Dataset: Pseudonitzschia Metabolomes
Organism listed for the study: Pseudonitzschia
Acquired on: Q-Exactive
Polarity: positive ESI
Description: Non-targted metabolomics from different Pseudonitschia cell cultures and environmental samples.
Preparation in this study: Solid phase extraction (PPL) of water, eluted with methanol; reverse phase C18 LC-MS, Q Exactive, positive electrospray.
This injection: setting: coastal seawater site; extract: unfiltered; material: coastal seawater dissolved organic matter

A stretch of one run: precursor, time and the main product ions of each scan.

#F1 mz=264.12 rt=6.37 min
mz_array: [173.0059, 178.9713, 222.9613, 235.9928, 240.9717, 241.1048, 264.1210]
intensity_array: [14, 13, 100, 5, 24, 13, 7]

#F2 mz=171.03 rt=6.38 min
mz_array: [78.9972, 97.0076, 120.0236, 130.0080, 148.0185]
intensity_array: [10, 75, 46, 58, 100]

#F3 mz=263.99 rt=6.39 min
mz_array: [173.0059, 178.9713, 222.9613, 235.9928, 240.9718, 241.1048]
intensity_array: [14, 14, 100, 5, 24, 11]

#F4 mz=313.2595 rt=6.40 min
mz_array: [91.0545, 95.0856, 107.0857, 109.0650, 119.0856, 121.1012, 133.1014, 151.0757, 152.1440, 170.1539, 189.1276, 212.1759, 231.1384, 249.1496, 254.2117, 267.1412, 269.0178, 313.2603]
intensity_array: [15, 16, 19, 17, 18, 22, 17, 21, 22, 16, 17, 31, 16, 24, 16, 16, 18, 100]

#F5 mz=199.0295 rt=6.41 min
mz_array: [78.9971, 97.0076, 106.9919, 125.0024, 158.0029, 176.0133]
intensity_array: [4, 20, 48, 100, 46, 24]

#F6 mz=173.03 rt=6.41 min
mz_array: [99.0033, 122.0193, 132.0036, 150.0142]
intensity_array: [11, 65, 22, 100]

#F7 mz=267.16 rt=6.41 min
mz_array: [83.0493, 107.0859, 109.1014, 119.0858, 121.1013, 123.0805, 133.1014, 137.0964, 151.0757, 165.0912, 189.1277, 193.0861, 203.1436, 207.1019, 211.0968, 231.1382, 249.1489, 267.1590]
intensity_array: [18, 18, 13, 19, 15, 17, 18, 15, 100, 15, 48, 58, 27, 15, 28, 25, 78, 75]

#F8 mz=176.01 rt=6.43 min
mz_array: [78.9972, 97.0076, 106.9920, 125.0025, 148.0185, 158.0030, 166.0292, 176.0135]
intensity_array: [5, 26, 40, 100, 9, 23, 7, 16]

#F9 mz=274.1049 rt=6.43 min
mz_array: [166.9953, 168.9746, 173.0059, 182.9902, 251.0891, 274.1053]
intensity_array: [91, 13, 27, 100, 83, 11]

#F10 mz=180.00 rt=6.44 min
mz_array: [116.0021, 156.9871, 174.9850, 174.9980]
intensity_array: [4, 100, 54, 12]

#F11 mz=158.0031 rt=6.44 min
mz_array: [78.9971, 97.0076, 106.9918, 125.0024]
intensity_array: [12, 43, 55, 100]

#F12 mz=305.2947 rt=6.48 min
mz_array: [79.0545, 81.0701, 84.0810, 86.0966, 93.0700, 107.0856, 121.1013, 138.1280, 140.1434, 149.1326, 157.1702, 234.2219, 259.1701, 264.1202, 287.1295, 287.1641, 288.2689, 305.2947]
intensity_array: [12, 68, 9, 6, 23, 16, 11, 4, 21, 6, 11, 25, 4, 4, 4, 9, 10, 100]

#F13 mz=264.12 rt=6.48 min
mz_array: [173.0059, 178.9713, 222.9613, 235.9928, 240.9717, 241.1049, 264.1207]
intensity_array: [15, 14, 100, 4, 24, 13, 6]

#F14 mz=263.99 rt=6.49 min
mz_array: [173.0059, 178.9713, 222.9613, 235.9928, 240.9717, 241.1048]
intensity_array: [15, 14, 100, 5, 24, 13]

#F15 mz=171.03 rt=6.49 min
mz_array: [78.9972, 97.0077, 120.0236, 130.0079, 148.0185]
intensity_array: [11, 77, 47, 58, 100]

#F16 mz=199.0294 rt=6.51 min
mz_array: [78.9971, 97.0076, 106.9918, 125.0024, 158.0028, 176.0133]
intensity_array: [4, 19, 46, 100, 47, 25]

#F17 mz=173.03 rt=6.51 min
mz_array: [99.0033, 122.0193, 132.0036, 150.0142]
intensity_array: [11, 66, 21, 100]

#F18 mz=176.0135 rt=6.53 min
mz_array: [78.9972, 97.0077, 106.9920, 125.0025, 148.0186, 158.0030, 166.0292, 176.0135]
intensity_array: [5, 25, 40, 100, 9, 23, 7, 15]

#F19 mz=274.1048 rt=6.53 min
mz_array: [166.9953, 168.9746, 173.0060, 182.9902, 251.0891, 274.1053]
intensity_array: [94, 13, 28, 100, 82, 10]

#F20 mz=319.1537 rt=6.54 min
mz_array: [105.0699, 107.0858, 119.0856, 121.1014, 133.1015, 142.1227, 145.1013, 157.1014, 213.1278, 227.1436, 255.1383, 259.1311, 273.1489, 283.1698, 287.1021, 301.1436, 301.1800, 319.1530]
intensity_array: [15, 14, 14, 14, 21, 18, 14, 16, 14, 16, 15, 14, 18, 17, 21, 33, 27, 100]

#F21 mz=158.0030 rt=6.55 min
mz_array: [78.9972, 97.0076, 106.9919, 125.0024]
intensity_array: [13, 46, 57, 100]

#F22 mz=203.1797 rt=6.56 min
mz_array: [79.0545, 81.0701, 83.0858, 91.0543, 93.0700, 95.0856, 105.0700, 107.0856, 109.1013, 119.0857, 121.1013, 123.1169, 133.1013, 135.1170, 147.1170, 161.1327, 175.1484, 203.1797]
intensity_array: [3, 13, 2, 5, 10, 33, 22, 26, 25, 16, 13, 6, 19, 3, 36, 14, 10, 100]

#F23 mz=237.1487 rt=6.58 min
mz_array: [84.0809, 93.0700, 99.0442, 109.0649, 121.0649, 131.0857, 135.0806, 137.0598, 139.0755, 159.1171, 163.0755, 173.1327, 177.1276, 181.0861, 194.9663, 195.9697, 219.1383, 237.1488]
intensity_array: [3, 3, 3, 4, 5, 3, 5, 5, 3, 25, 8, 3, 8, 15, 5, 4, 9, 100]

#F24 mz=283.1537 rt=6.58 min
mz_array: [107.0857, 111.0806, 113.0598, 123.0806, 125.0963, 129.0547, 135.1170, 153.0912, 163.1120, 181.0862, 181.1224, 205.1226, 207.1023, 223.1333, 225.1126, 247.1331, 265.1438, 283.1532]
intensity_array: [51, 23, 53, 25, 52, 21, 21, 23, 26, 100, 43, 33, 29, 96, 55, 24, 64, 44]

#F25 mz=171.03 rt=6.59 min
mz_array: [78.9972, 97.0077, 120.0236, 130.0080, 148.0185]
intensity_array: [11, 74, 45, 57, 100]

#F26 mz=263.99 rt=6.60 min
mz_array: [109.0286, 173.0060, 178.9714, 222.9614, 235.9930, 240.9719, 241.1049, 247.1331]
intensity_array: [16, 16, 13, 100, 4, 24, 14, 19]

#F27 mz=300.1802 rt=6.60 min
mz_array: [107.0857, 113.0600, 123.0807, 125.0963, 155.1068, 181.0862, 181.1223, 205.1217, 207.1018, 223.1334, 225.1124, 247.1337, 248.9524, 259.1310, 265.1434, 276.9481, 283.1541, 294.9590]
intensity_array: [9, 7, 6, 6, 12, 19, 11, 8, 9, 34, 22, 6, 11, 12, 41, 11, 100, 9]

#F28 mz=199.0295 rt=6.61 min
mz_array: [78.9971, 97.0076, 106.9919, 125.0025, 158.0029, 176.0134]
intensity_array: [4, 20, 48, 100, 47, 24]

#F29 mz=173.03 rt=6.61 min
mz_array: [99.0033, 122.0193, 132.0036, 150.0143]
intensity_array: [12, 67, 21, 100]

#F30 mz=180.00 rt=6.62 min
mz_array: [97.9915, 116.0021, 135.1170, 156.9871, 174.9849, 174.9981, 180.0029]
intensity_array: [5, 5, 6, 100, 49, 14, 4]
